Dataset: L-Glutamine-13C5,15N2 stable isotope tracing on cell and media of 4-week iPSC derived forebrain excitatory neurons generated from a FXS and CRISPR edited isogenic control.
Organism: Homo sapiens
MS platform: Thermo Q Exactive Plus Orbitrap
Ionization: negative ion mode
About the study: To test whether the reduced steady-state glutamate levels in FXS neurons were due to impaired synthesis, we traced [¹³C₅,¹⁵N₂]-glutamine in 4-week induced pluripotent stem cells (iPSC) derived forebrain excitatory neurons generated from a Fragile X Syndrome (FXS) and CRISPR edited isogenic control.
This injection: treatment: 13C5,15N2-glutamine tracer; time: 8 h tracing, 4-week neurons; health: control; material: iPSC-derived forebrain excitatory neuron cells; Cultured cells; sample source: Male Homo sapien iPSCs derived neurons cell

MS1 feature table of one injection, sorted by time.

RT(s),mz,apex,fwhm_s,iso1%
946,79.029,5.6e5,32,-
946,115.014,5.6e5,32,-
946,153.030,5.4e5,30,-
946,123.030,5.2e5,33,-
946,182.056,5.2e5,32,-
946,84.019,4.9e5,35,-
946,119.035,4.9e5,30,-
946,188.046,4.9e5,10,-
946,207.088,4.8e5,35,-
946,100.003,4.8e5,35,-
946,94.040,4.5e5,32,-
946,174.041,4.3e5,30,-
946,117.045,4.3e5,33,-
946,155.045,4.3e5,35,-
946,167.045,3.8e5,32,-
946,124.014,3.8e5,10,-
946,139.014,3.6e5,30,-
946,218.104,3.6e5,10,-
946,72.992,3.4e5,32,-
946,123.066,3.4e5,17,-
946,207.052,3.4e5,12,-
946,168.077,3.1e5,33,-
946,186.041,3.1e5,30,-
946,129.029,3.1e5,33,-
946,85.039,2.7e5,10,-
946,251.105,2.7e5,10,7
946,166.025,2.6e5,27,-
946,152.082,2.6e5,35,-
946,248.079,2.5e5,29,-
946,143.045,2.4e5,33,-
946,156.031,2.4e5,7,-
946,154.025,2.2e5,19,-
946,195.088,2.2e5,24,-
946,100.998,1.9e5,6,-
946,233.079,1.9e5,4,-
946,178.025,1.8e5,7,-
946,226.110,1.8e5,10,-
946,264.100,1.7e5,32,-
946,250.095,1.6e5,12,-
946,103.029,1.6e5,13,-
946,71.012,1.6e5,82,-
946,234.063,1.5e5,12,-
946,245.068,1.5e5,4,-
946,222.100,1.4e5,4,-
946,254.068,1.3e5,9,-
946,224.068,1.3e5,4,-
948,151.070,2.3e5,30,-
948,187.081,2.2e5,12,-
948,270.111,2.1e5,25,-
948,265.085,2.0e5,24,12
948,138.019,2.0e5,29,-
948,279.100,1.7e5,13,14
948,185.154,1.6e5,12,-
948,240.100,1.5e5,26,-
948,275.127,1.1e5,6,-
948,254.116,1.0e5,12,-
949,231.100,2.9e5,10,-
949,248.115,1.7e5,10,-
949,246.930,1.6e5,39,-
949,287.090,1.6e5,4,-
949,244.120,1.5e5,19,-
949,312.122,1.4e5,33,-
949,227.057,1.3e5,6,-
949,276.110,1.2e5,6,-
949,311.127,1.2e5,4,-
949,263.105,1.1e5,12,-
949,242.080,1.1e5,6,-
949,229.109,1.1e5,4,-
949,251.069,1.0e5,9,-
951,121.028,4.7e5,12,-
951,133.065,1.2e5,6,-
953,106.043,1.5e5,7,-
953,103.039,1.4e5,7,-
953,231.063,1.2e5,4,-
955,96.044,2.2e5,37,-
955,174.049,2.2e5,17,-
955,125.071,2.1e5,35,-
955,140.034,1.7e5,26,-
955,181.051,1.7e5,12,-
955,271.131,1.5e5,4,-
955,147.038,1.5e5,6,-
955,178.025,1.3e5,6,-
955,238.109,1.2e5,4,-
955,131.024,1.1e5,7,-
955,225.053,1.1e5,4,-
955,323.138,9.7e4,4,-
955,296.090,9.0e4,6,-
956,141.066,2.7e5,37,-
956,169.061,2.0e5,17,-
956,131.090,1.7e5,10,-
956,119.048,1.5e5,12,-
956,93.027,1.4e5,23,-
956,220.072,1.3e5,7,-
956,328.116,1.2e5,4,-
956,159.055,1.2e5,9,-
956,232.120,1.0e5,6,-
956,265.095,9.8e4,4,-
956,316.116,9.3e4,4,-
957,299.090,9.5e4,6,-
958,121.028,4.5e5,6,-
958,151.025,1.6e5,14,-
958,128.932,1.4e5,12,-
958,231.052,9.4e4,4,-
958,258.111,8.8e4,4,-
959,169.097,2.0e5,19,-
959,148.070,1.4e5,16,-
959,243.064,1.0e5,24,-
959,244.095,1.0e5,4,-
959,303.121,9.9e4,6,-
961,85.003,2.7e5,19,-
961,156.041,2.6e5,33,-
961,108.027,1.8e5,12,-
961,170.056,1.7e5,17,-
961,153.041,1.6e5,10,-
961,203.076,1.5e5,9,-
961,189.089,1.5e5,9,-
961,233.079,1.4e5,9,-
961,96.968,1.2e5,7,-
961,224.068,1.2e5,6,-
961,266.080,1.2e5,6,-
961,245.068,1.1e5,11,-
961,272.091,1.0e5,6,-
961,239.078,9.8e4,4,-
962,168.041,5.0e5,33,-
962,132.031,2.5e5,17,-
962,139.061,2.3e5,35,-
962,85.039,2.1e5,17,-
962,100.998,2.1e5,12,-
962,142.061,1.5e5,17,-
962,102.055,1.4e5,6,-
962,110.071,1.3e5,10,-
962,103.039,1.3e5,6,-
962,185.154,1.2e5,6,-
964,134.046,5.5e5,7,-
964,136.039,1.5e5,13,-
964,130.050,1.5e5,17,-
964,120.027,1.3e5,6,-
965,73.016,7.1e5,32,-
965,251.079,9.7e4,4,-
966,106.016,1.4e5,12,-
968,181.051,1.9e5,7,-
968,178.081,1.4e5,6,-
968,83.032,1.4e5,9,-
968,246.063,1.4e5,4,-
968,241.074,1.3e5,4,-
968,215.105,1.2e5,7,-
968,249.099,1.1e5,4,-
968,124.059,1.1e5,10,-
968,242.080,1.0e5,4,-
968,322.106,1.0e5,4,-
968,179.045,1.0e5,7,-
968,232.120,1.0e5,4,-
971,110.071,1.0e5,6,-
972,286.923,1.2e5,19,-
972,84.044,1.1e5,4,-
972,140.965,9.2e4,9,-
975,154.946,2.0e5,19,-
978,240.871,1.1e5,17,-
979,244.906,1.4e5,27,-
981,117.020,3.1e5,9,-
982,272.884,2.2e5,17,-
982,350.870,8.9e4,17,-
984,192.911,1.2e5,14,-
984,196.903,1.1e5,14,-
